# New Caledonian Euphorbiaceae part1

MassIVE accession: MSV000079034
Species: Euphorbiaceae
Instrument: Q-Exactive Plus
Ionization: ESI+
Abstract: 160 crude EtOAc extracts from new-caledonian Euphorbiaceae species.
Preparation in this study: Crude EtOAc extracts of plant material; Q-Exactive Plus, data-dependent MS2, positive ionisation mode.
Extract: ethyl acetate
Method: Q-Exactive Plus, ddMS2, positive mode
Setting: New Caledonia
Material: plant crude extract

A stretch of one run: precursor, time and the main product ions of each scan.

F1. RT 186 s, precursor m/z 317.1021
>25% at m/z 269.0806	299.0907.
5-25% at m/z 300.0939.
<5% at m/z 83.0856	95.0855	161.0951	284.0613	317.0996.

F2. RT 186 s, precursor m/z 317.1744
>25% at m/z 299.0906	317.1741.
5-25% at m/z 269.0810.
<5% at m/z 74.8978	95.0859	161.0959	161.8267	171.1173	177.8840	213.0909	231.1010	299.1643.

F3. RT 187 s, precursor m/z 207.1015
>25% at m/z 161.0957	189.0906.
5-25% at m/z 115.9641	184.9691	190.0935	207.1013.
<5% at m/z 174.9848.

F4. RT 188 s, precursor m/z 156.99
>25% at m/z 74.9380	97.0078	106.9921	115.9641	125.0025.
5-25% at m/z 53.9397	72.9376	78.9974	92.9483	110.0714	126.9552	133.9500	133.9745	144.9657.

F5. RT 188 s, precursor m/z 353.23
>25% at m/z 353.2291.
<5% at m/z 105.0698	114.0916	134.9928	155.0280	247.1179.

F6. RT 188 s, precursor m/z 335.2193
>25% at m/z 335.2185.
5-25% at m/z 95.0860.
<5% at m/z 81.0701	163.0749.

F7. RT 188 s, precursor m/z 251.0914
>25% at m/z 221.0443	236.0677	251.0910.
5-25% at m/z 109.0648	207.0647	222.0479	233.0803	237.0708.
<5% at m/z 187.1474.

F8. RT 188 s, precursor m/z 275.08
>25% at m/z 147.0439	148.0473	153.0180	154.0214.
5-25% at m/z 123.0443	149.0489	155.0224	275.0813.
<5% at m/z 119.0493	120.0527	171.0288.

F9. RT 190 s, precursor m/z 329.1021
>25% at m/z 134.0725	149.0594	217.0854	245.0802	301.1067	329.1018.
5-25% at m/z 133.0643	162.0671	193.0490	227.1067	273.1121	286.0829	297.0740	302.1070.

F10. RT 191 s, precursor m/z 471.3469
>25% at m/z 63.9157	95.0858	107.0857	109.1012	121.1012	133.1010	135.1168	147.1167	159.1163	161.1326	163.1481	173.1325	175.1479	187.1478.

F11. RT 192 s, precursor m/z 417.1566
>25% at m/z 417.1563.
5-25% at m/z 63.9555	98.0967	114.0914	182.1533.
<5% at m/z 87.9284	167.0702	181.0498	189.9627	236.0103.

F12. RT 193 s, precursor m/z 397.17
>25% at m/z 98.0967	99.0999	312.1197.
5-25% at m/z 114.0915	182.1539	183.1570	311.1172	313.1132.
<5% at m/z 57.0705	96.0812.

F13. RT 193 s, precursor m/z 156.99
>25% at m/z 74.9380	106.9921	115.9641	125.0024.
5-25% at m/z 53.9397	78.9973	92.9484	97.0078	110.0715	126.9554	133.9499	133.9744.
<5% at m/z 113.9638	144.9657.

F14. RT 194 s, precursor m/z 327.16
>25% at m/z 133.0645	137.0595	151.0747	163.0748.
5-25% at m/z 89.0599	95.0859	109.0644	114.0912	131.0487	135.0804	145.0643	169.1019	230.1323	274.9081.

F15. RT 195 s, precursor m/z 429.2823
>25% at m/z 429.2819.
5-25% at m/z 114.0913.
<5% at m/z 57.9454	81.9743	165.0897.

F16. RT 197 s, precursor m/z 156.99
>25% at m/z 74.9380	97.0078	106.9920	115.9641	125.0024.
5-25% at m/z 53.9397	72.9376	78.9974	92.9483	110.0716	126.9554	133.9500	133.9745.
<5% at m/z 144.9657.

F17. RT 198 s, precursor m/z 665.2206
>25% at m/z 425.1212	440.1431.
5-25% at m/z 176.0441	217.0473	231.0628	441.1463.
<5% at m/z 103.1284	230.2315	383.9945	401.6660	439.1360	467.2028	474.4710.

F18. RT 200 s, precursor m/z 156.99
>25% at m/z 74.9380	106.9921	115.9641	125.0025.
5-25% at m/z 53.9398	72.9376	78.9975	92.9484	97.0078	110.0713	126.9554	133.9500	133.9745.
<5% at m/z 113.9638.

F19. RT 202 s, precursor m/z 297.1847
>25% at m/z 95.0857	197.0960	211.1109	223.1114	225.1271	236.1192	237.1262	279.1744	297.1862.
5-25% at m/z 67.0548	69.0452	158.9765	235.1113	250.1356.

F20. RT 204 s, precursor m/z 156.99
>25% at m/z 74.9380	106.9921	115.9641	125.0025.
5-25% at m/z 53.9397	72.9377	78.9975	92.9483	97.0078	110.0714	113.9637	126.9554	133.9501	133.9745.

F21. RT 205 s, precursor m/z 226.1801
>25% at m/z 55.0549	69.0704	81.0703	83.0859	95.0858	97.1015	107.0857	121.1012	163.1478	180.1745	226.1797.
5-25% at m/z 57.0705	93.0702	181.0856.

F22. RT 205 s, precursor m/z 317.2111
>25% at m/z 95.0857	109.1015	253.1949	271.2058	299.2001.
5-25% at m/z 81.0704	121.1016	131.0857	147.0803	211.1470	229.0501	281.1891	300.2034	317.2107.

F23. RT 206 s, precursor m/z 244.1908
>25% at m/z 81.0703	93.0700	95.0859	97.1012	163.1481	180.1739	198.1857	221.9305	226.1807.
5-25% at m/z 83.0855	107.0857	116.9723	199.0742	210.8839.

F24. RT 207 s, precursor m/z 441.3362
>25% at m/z 85.0652	95.0858	107.0857	109.1013	121.1013	133.1011	135.1167	147.1167	161.1321	163.1478	173.1322	187.1478	201.1634	423.3257.

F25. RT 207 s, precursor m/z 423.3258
>25% at m/z 85.0652	95.0858	107.0857	109.1014	119.0856	121.1012	133.1011	135.1167	147.1167	149.1323	159.1167	161.1322	173.1322	405.3150.

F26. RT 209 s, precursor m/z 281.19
>25% at m/z 95.0858	97.1014	173.0960	185.0959	197.0958	199.1114	211.1115	225.1272	281.1898.
5-25% at m/z 55.0549	69.0704	109.1012	238.1355	239.1426.

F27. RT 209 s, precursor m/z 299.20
>25% at m/z 63.9159	95.0859	147.0803	173.0959	185.0959	187.1114	197.0959	199.1113	211.1116	213.1274	225.1277	227.1428	281.1895	299.2009.

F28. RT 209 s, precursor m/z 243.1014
>25% at m/z 199.1117	225.0908	243.1014.
5-25% at m/z 156.0930	171.1166	184.0883	187.1117	197.0957	201.0904	215.1063.
<5% at m/z 143.0850	169.1011	181.1010	200.0826.

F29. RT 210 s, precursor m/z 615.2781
>25% at m/z 335.0946	615.2776.
5-25% at m/z 483.2342.
<5% at m/z 114.0916	260.1660.

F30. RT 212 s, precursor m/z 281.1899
>25% at m/z 55.0549	95.0858	173.0958	185.0957	197.0960	199.1115	211.1117	225.1271	281.1897.
5-25% at m/z 69.0705	97.1015	109.1014	212.1182	239.1422.

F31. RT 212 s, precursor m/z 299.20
>25% at m/z 55.0549	63.9143	95.0859	147.0803	173.0963	185.0958	197.0959	199.1111	211.1116	214.0939	225.1277	227.1431	281.1893	299.1998.

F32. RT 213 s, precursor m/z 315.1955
>25% at m/z 95.0858	163.0751	189.0910.
5-25% at m/z 64.0685	109.1014	135.0806	201.0908	203.1066	213.0905	215.1066	227.1073	241.1216	269.1535	297.1845.

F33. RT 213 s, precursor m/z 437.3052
>25% at m/z 63.9579	81.0702	95.0858	107.0859	109.1013	119.0857	121.1012	133.1011	135.1167	147.1168	159.1169	173.1325	185.1325	187.1477.

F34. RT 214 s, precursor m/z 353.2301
>25% at m/z 353.2297.
5-25% at m/z 55.0547	83.9352	107.0857	133.1009	243.0091	245.8034	298.3649.
<5% at m/z 65.9091.

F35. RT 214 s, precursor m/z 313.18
>25% at m/z 69.0705	81.0702	83.0860	85.0652	95.0858	147.0804	173.0963	185.0961	197.0962	211.1115	213.1272	253.1221	267.1738	313.1799.

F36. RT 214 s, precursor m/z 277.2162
>25% at m/z 63.9961	67.0548	69.0705	79.0547	81.0703	93.0702	95.0860	107.0858	109.1013	121.1015	133.1010	135.1168	147.1169	277.2159.

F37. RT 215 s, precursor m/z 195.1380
>25% at m/z 67.0548	79.0547	81.0703	90.9480	91.0545	93.0702	95.0858	107.0857	118.9249	133.1010	135.1168	149.1324	195.1370.
5-25% at m/z 159.1168.

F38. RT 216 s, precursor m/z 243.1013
>25% at m/z 197.0958	225.0907	243.1012.
5-25% at m/z 187.1111	199.1114	200.0829	201.0906	215.1064	226.0940.
<5% at m/z 156.0930	169.1009	171.1165	184.0880	198.0993.

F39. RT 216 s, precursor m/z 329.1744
>25% at m/z 95.0857	225.0902	265.1588	283.1686	329.1744.
5-25% at m/z 69.0705	97.0650	109.1012	211.1121	213.0907	241.0858	243.1010	293.1530	311.1634.

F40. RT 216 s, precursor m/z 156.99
>25% at m/z 74.9381	106.9922	115.9642	125.0026.
5-25% at m/z 53.9398	78.9975	92.9485	97.0079	126.9554	133.9746.
<5% at m/z 72.9377	110.0715	113.9640	133.9503.

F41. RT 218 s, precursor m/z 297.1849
>25% at m/z 95.0859	197.0960	199.1120	225.1273	279.1730	297.1852.
5-25% at m/z 147.0803	173.0960	184.0876	185.0958	189.0906	211.1107	223.1112	227.1056.

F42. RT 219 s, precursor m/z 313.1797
>25% at m/z 163.0752	185.0957	227.1064.
5-25% at m/z 83.0859	147.0804	189.0908	197.0958	199.1116	213.0907	214.0981	215.1062	228.1098	295.1684	313.1795.

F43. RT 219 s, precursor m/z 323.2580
>25% at m/z 81.0703	95.0858	107.0857	109.1014	121.1011	123.1168	133.1012	135.1167	137.1324	149.1323	161.1321	179.1427	323.2592.
5-25% at m/z 119.0853.

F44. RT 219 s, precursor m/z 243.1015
>25% at m/z 197.0959	199.1115	225.0908	225.1262	243.1012.
5-25% at m/z 173.0957	183.0801	184.0872	187.1114	200.0834	201.0908	210.1038	215.1059	226.0945.

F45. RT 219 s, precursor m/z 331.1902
>25% at m/z 163.0751	189.0907.
5-25% at m/z 95.0857	111.0805	147.0804	161.0959	175.0749	185.0959	187.0752	197.0957	213.0904	215.1060	223.1112	279.1738.

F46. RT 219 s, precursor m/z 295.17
>25% at m/z 197.0961	211.0755	235.1116	239.1065	277.1586	295.1691.
5-25% at m/z 95.0858	107.0857	187.0754	211.1113	213.0908	251.1432	253.1224	253.1581.

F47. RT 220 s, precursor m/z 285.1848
>25% at m/z 197.0960	267.1743	285.1846.
5-25% at m/z 109.1013	117.0701	121.0649	163.0751	173.0962	185.0964	189.0911	198.1001	199.1117	211.1115	225.1267.

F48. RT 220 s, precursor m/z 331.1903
>25% at m/z 163.0754	189.0911.
5-25% at m/z 95.0860	111.0808	161.0961	164.0788	175.0755	185.0957	187.0754	190.0944	197.0959	213.0911	215.1067	223.1119.

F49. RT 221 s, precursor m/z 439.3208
>25% at m/z 85.0652	95.0858	107.0858	119.0856	121.1012	133.1012	135.1167	147.1167	149.1322	159.1165	161.1325	173.1325	201.1635	217.1586.

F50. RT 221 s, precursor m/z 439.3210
>25% at m/z 85.0653	95.0857	107.0857	109.1015	119.0857	121.1014	133.1012	135.1169	145.1012	173.1323	185.1332	187.1482	201.1634	217.1584.

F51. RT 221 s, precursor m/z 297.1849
>25% at m/z 95.0859	173.0959	185.0959	197.0958	199.1116	211.1114	223.1116	225.1270	237.1270	279.1740	297.1838.
5-25% at m/z 111.0805	147.0804	184.0879.

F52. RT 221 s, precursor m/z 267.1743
>25% at m/z 197.0961	211.1117	267.1741.
5-25% at m/z 69.0704	81.0704	95.0857	109.1013	173.0963	183.1167	185.0958	197.1325	199.1113	225.1269	239.1434.

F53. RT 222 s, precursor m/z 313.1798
>25% at m/z 64.0808	83.0860	95.0858	147.0804	163.0753	185.0960	189.0910	197.0958	213.0905	214.0989	215.1062	227.1065	295.1700	313.1794.

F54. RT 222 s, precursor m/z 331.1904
>25% at m/z 95.0859	163.0753	189.0909	199.1106	285.8525.
5-25% at m/z 147.0801	161.0958	173.0960	185.0961	197.0960	211.1118	223.1118	280.1821	331.1897.

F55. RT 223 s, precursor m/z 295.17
>25% at m/z 69.0704	81.0704	93.0704	95.0858	107.0858	123.0807	197.0960	211.1119	239.1426	267.1743	277.1582	295.1691.
5-25% at m/z 211.0752	239.1063.

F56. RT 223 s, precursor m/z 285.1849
>25% at m/z 197.0959	211.1116	267.1740	285.1847.
5-25% at m/z 95.0858	105.0699	121.1011	147.0806	173.0956	185.0961	198.1008	199.1114	213.1275	225.1277.

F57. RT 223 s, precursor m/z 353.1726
>25% at m/z 353.1721.
5-25% at m/z 95.0859.
<5% at m/z 67.0547	81.0705	107.0856	119.0854	349.8595.

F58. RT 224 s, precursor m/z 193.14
>25% at m/z 119.0493.
5-25% at m/z 100.0760	120.0526	193.1417.
<5% at m/z 72.0449.

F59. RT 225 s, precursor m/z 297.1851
>25% at m/z 64.0697	95.0858	173.0961	185.0954	197.0959	198.1001	199.1116	211.1111	223.1115	225.1273	279.1744	297.1847.
5-25% at m/z 184.0883	237.1268.

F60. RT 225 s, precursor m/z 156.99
>25% at m/z 74.9380	106.9921	115.9642	125.0025.
5-25% at m/z 53.9397	78.9975	92.9484	97.0079	126.9554	133.9745.
<5% at m/z 110.0716	113.9640	114.9669	133.9500.

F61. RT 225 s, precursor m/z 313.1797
>25% at m/z 64.0782	107.0858	163.0749	185.0962	197.0959	227.1070	267.1745	313.1788.
5-25% at m/z 83.0860	147.0805	189.0905	201.0909	211.1109	295.1689.

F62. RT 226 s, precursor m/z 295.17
>25% at m/z 197.0960	277.1591	295.1685.
5-25% at m/z 65.0987	67.0548	69.0704	81.0705	95.0858	107.0856	119.0856	211.1121	251.1422	253.1207	267.1744.

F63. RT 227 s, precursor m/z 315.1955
>25% at m/z 95.0858	163.0752	189.0909.
5-25% at m/z 109.1013	135.0805	147.0804	164.0786	173.0961	185.0964	213.0906	215.1074	269.1530	297.1845	315.1939.

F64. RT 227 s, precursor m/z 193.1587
>25% at m/z 105.0701	107.0857	119.0492	119.0856	133.1011	135.1167	175.1479	193.1585.
5-25% at m/z 71.0497	81.0703	93.0702	95.0858	111.0806	137.0960.

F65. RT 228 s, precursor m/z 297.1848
>25% at m/z 95.0858	147.0805	173.0959	185.0958	197.0959	199.1114	211.1114	223.1118	237.1272	253.1582	279.1740	297.1844.
5-25% at m/z 225.1271	239.1423.

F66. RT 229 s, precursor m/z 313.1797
>25% at m/z 64.0838	93.0703	95.0859	107.0857	133.1012	147.0804	161.0593	163.0753	179.0705	187.0754	189.0914	201.0906	295.1692	313.1797.

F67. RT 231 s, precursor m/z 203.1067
>25% at m/z 203.1065.
5-25% at m/z 69.0341	107.0494	119.0855	123.0443	147.1168	157.1012	160.0878	161.0960	174.0675	175.0753	175.1115	185.0962	188.0831.

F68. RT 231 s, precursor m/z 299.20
>25% at m/z 123.1169	163.0752	203.1065	299.2002.
5-25% at m/z 81.0704	95.0859	109.1015	135.0802	189.0913	197.0960	215.1064	226.1306	229.1219	281.1895.

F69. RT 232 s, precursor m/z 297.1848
>25% at m/z 184.0882	197.0958	210.1037	225.1271.
5-25% at m/z 95.0858	171.0804	173.0963	185.0957	199.1114	211.1109	213.1271	226.1304	279.1743	297.1839.

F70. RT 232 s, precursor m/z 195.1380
>25% at m/z 67.0548	79.0548	81.0340	81.0704	93.0703	95.0859	107.0859	133.1011	135.1168	149.1324	159.1165.
5-25% at m/z 91.0545	118.9249	121.0648.

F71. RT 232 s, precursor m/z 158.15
>25% at m/z 55.9351	102.0916	106.9922	125.0026	128.9508	158.1539.
5-25% at m/z 57.0706	78.9976	90.9481	97.0079	117.9597	135.9453	146.9613	153.9559.

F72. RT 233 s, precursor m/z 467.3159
>25% at m/z 107.0858	109.1014	121.1013	131.0857	133.1011	135.0804	137.0961	145.1013	149.0961	159.1169	171.1165	173.1326	185.1325	199.1480.

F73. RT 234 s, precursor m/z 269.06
>25% at m/z 190.0987	210.0441	254.0339	269.0574.
5-25% at m/z 161.0962	175.0754	188.0830	189.0909	212.0235	223.0519	236.0229	251.0467.
<5% at m/z 226.0397	227.0471.

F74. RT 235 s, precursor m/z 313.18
>25% at m/z 163.0753	171.0803	185.0961	213.1272	227.1429.
5-25% at m/z 95.0860	107.0859	109.1015	186.1039	187.1118	189.0909	213.0918	225.1271	313.1797.

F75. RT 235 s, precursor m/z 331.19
>25% at m/z 121.0649	163.0754	189.0913	207.0655	215.1072	257.1170	280.1816	316.0577.
5-25% at m/z 95.0857	107.0859	181.0500	185.0963	313.1789	331.1885.

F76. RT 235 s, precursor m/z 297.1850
>25% at m/z 95.0858	173.0958	184.0878	185.0961	197.0960	199.1116	211.1117	223.1118	225.1270	237.1271	239.1434	279.1745	297.1846.
5-25% at m/z 198.1008.

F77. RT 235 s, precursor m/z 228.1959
>25% at m/z 67.0548	81.0704	83.0860	95.0859	97.1016	109.1014	185.0959	213.1273.
5-25% at m/z 55.0549	69.0705	93.0703	133.1012	175.1480	212.0654.

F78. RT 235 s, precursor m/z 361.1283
>25% at m/z 137.0597	195.0652.
5-25% at m/z 151.0754	284.1039	287.1277	300.0991	315.1226.
<5% at m/z 63.9090	133.0284	138.0632	165.0546.

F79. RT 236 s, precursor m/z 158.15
>25% at m/z 55.9351	97.0080	102.0917	106.9922	117.9597	125.0026	128.9508	135.9453	158.1539.
5-25% at m/z 78.9976	90.9481	107.9506	146.9613	153.9558.

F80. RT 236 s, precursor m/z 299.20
>25% at m/z 147.0804	161.0960	173.0961	185.0962	187.1117	197.0961	199.1116	211.1116	225.1272	239.1430	241.1586	267.1741	281.1901	299.2005.

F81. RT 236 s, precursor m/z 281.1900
>25% at m/z 95.0859	187.1117	211.1118	225.1273	239.1429	281.1898.
5-25% at m/z 81.0704	109.1014	173.0962	185.0961	197.0962	199.1117	213.1272	253.1586.

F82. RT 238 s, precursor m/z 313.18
>25% at m/z 159.0804	161.0959	163.0755	171.0803	173.0961	185.0959	187.1115	197.0958	199.1117	211.1117	213.1271	225.1271	267.1744	313.1781.

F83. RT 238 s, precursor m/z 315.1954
>25% at m/z 163.0753.
5-25% at m/z 63.9120	95.0859	121.1012	135.0806	164.0784	171.0798	185.0962	189.0911	213.0912	269.1540	297.1844	315.1940.
<5% at m/z 201.0912.

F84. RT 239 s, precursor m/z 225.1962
>25% at m/z 100.1124	225.1960.
5-25% at m/z 61.0403	83.0859	143.1178.
<5% at m/z 55.0550	101.1154.

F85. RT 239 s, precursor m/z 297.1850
>25% at m/z 69.0705	95.0858	109.1013	163.0751	185.0956	189.0908	197.0957	213.0908	215.1060	223.1120	225.1275	241.1226	279.1742	297.1841.

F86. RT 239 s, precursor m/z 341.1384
>25% at m/z 135.0439	149.0597	341.1379.
5-25% at m/z 123.0439	133.0646	134.0360	136.0514	161.0594	173.0594	187.0752	204.0778	326.1145.
<5% at m/z 131.0489.

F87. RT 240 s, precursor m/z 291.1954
>25% at m/z 55.0549	67.0548	79.0547	81.0703	93.0702	95.0860	105.0701	107.0858	119.0856	121.0649	131.0857	135.0806	145.1012	147.0802.

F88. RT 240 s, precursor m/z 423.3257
>25% at m/z 81.0704	95.0860	107.0857	109.1013	119.0857	121.1011	133.1012	135.1169	137.0959	159.1166	161.1324	173.1324	175.1480	215.1793.

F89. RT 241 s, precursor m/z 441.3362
>25% at m/z 95.0860	107.0856	109.1014	119.0860	121.1013	133.1010	135.1161	137.0960	147.1169	159.1165	161.1325	173.1320	175.1476	187.1479.

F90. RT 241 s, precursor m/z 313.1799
>25% at m/z 163.0753	215.1068.
5-25% at m/z 95.0860	111.0808	185.0958	189.0910	201.0903	211.1117	213.0913	227.1064	228.1102	237.1271	295.1691	313.1797.

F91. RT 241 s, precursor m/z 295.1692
>25% at m/z 211.1113	237.1272	295.1706.
5-25% at m/z 81.0703	95.0860	209.0957	219.1172	223.1114	235.1119	238.1312	239.1055	248.1191	253.1212	277.1590.
